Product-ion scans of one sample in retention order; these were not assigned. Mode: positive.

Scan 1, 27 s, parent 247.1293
103.0508:39 110.9439:36 116.1045:32 145.1263:35 154.9560:31 155.0016:41 158.9550:28 169.0978:46 174.1450:44 187.0222:30 189.9237:46 201.0072:45 201.1314:52 202.1233:30 203.0722:48 204.9995:29 207.0103:30 212.0862:18 222.0425:32 228.0580:40 228.9334:48 229.1136:37 230.0610:28 230.1008:42 233.9774:28 245.0982:34 245.1325:40 247.1299:100

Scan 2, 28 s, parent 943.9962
114.8577:12 133.0996:18 249.1121:17 260.9914:13 299.1149:22 422.1753:19 460.6660:21 476.3534:3 496.0461:12 503.0783:14 578.0444:12 616.7574:15 673.9104:14 687.3781:2 691.4695:15 746.8552:16 747.4318:21 758.0624:4 825.0217:3 899.8818:15 910.2211:12 943.9908:100

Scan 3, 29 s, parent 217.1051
116.0530:18 124.0299:26 133.0031:20 141.9124:4 168.9709:23 171.0571:18 172.1155:20 173.1352:15 175.8349:7 176.1147:7 181.1014:16 183.0940:12 183.1370:20 193.0007:15 202.0524:15 215.0320:10 217.1049:100

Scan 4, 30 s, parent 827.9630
240.0587:16 322.1191:18 333.1194:17 337.9056:18 433.1467:15 434.1081:23 456.0474:15 459.9400:17 474.7259:14 504.0517:13 524.7863:15 539.6656:21 592.8506:16 602.5323:17 641.9479:13 651.9448:16 663.6841:19 675.0110:16 693.9775:19 695.9350:15 714.8353:15 722.0042:13 725.5753:24 736.9247:13 769.9545:20 825.5360:21 825.9592:100 827.9615:50

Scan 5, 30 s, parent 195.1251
109.9525:30 112.0302:48 139.0050:34 142.9694:44 145.0710:23 147.9738:19 153.9555:33 174.9942:44 175.0652:29 195.1244:100

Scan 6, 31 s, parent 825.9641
156.1125:20 183.9082:20 196.8642:23 245.8936:23 247.8948:19 248.8985:20 252.9335:20 307.9524:29 318.0248:38 328.1476:17 337.9036:49 355.9107:21 360.8875:24 465.9738:19 467.9213:23 469.9209:19 579.9561:17 611.9431:20 651.1619:16 657.9802:13 670.0104:25 693.9177:20 723.2188:15 781.3443:23 782.9918:22 822.0006:15 823.0508:20 825.9637:100

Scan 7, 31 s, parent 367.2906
83.0009:11 142.1208:31 160.1297:100 167.0724:17 184.0782:28 188.0660:32 192.2012:21 196.0915:25 199.1774:25 202.0468:25 203.0664:24 204.8541:22 207.0761:28 218.1816:80 219.1664:24 219.1890:30 232.1586:28 235.2117:34 249.0147:18 252.0038:21 253.1234:22 273.9900:26 277.0256:17 321.2055:22 324.9829:32 346.0164:25 365.1342:19 365.2560:57

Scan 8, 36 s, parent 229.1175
115.0198:26 118.0921:38 123.0412:29 127.1410:29 137.9997:13 147.1108:11 151.1017:31 158.9926:29 165.0209:30 180.9997:23 181.0506:19 183.1147:27 184.1161:31 185.1680:40 186.9541:38 187.0004:37 189.9541:32 193.0851:31 204.0573:27 209.0568:26 211.0642:31 211.1049:37 212.9912:32 213.1133:26 225.9830:20 226.9983:24 227.0802:35 229.1179:100

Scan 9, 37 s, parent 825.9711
163.9871:34 211.9470:21 220.1250:20 241.8999:26 245.8918:26 248.8922:19 254.9726:22 263.9026:18 266.8917:22 271.9449:17 277.9705:23 287.9053:28 300.8383:17 337.8983:19 349.9961:21 435.9886:25 468.0376:27 469.9126:21 481.7588:22 490.9356:31 495.9087:36 581.9120:24 581.9504:21 583.9318:27 628.0522:25 635.7812:18 693.9429:18 825.9666:100

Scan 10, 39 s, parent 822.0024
208.9641:47 227.9016:80 242.9782:56 245.8935:100 250.9150:56 315.9060:60 322.8196:80 337.8873:69 353.9124:76 354.9395:65 357.9033:75 400.7857:73 407.9569:58 450.0579:84 530.0466:53 532.8497:67 543.9504:71 581.9518:84 583.8962:53 589.8357:62 592.0175:80 592.1046:67 634.4170:91 690.0101:45 693.9595:98 725.8273:64 728.9510:45 796.9975:84

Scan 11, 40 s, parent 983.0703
143.1169:30 205.0934:35 217.0914:47 238.9530:27 267.2169:27 282.1400:33 302.1720:21 350.9610:36 418.9755:23 433.9299:29 490.9928:21 516.9562:34 526.5018:37 527.0134:42 545.9481:38 563.9922:38 652.0007:26 789.9830:33 864.7243:27 872.7064:26 898.7715:22 921.1206:52 922.0001:100 923.0095:73 923.9857:31 943.9460:35 944.0113:41 981.2620:23

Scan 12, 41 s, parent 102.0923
102.0592:45 102.0893:100

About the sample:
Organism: Homo sapiens
Instrument: maXis
This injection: clinical group: healthy; extract: ethanol-water (1:1); method: electrospray ionization (positive), C18 reverse phase, maXis Impact; material: skin swab
Dataset: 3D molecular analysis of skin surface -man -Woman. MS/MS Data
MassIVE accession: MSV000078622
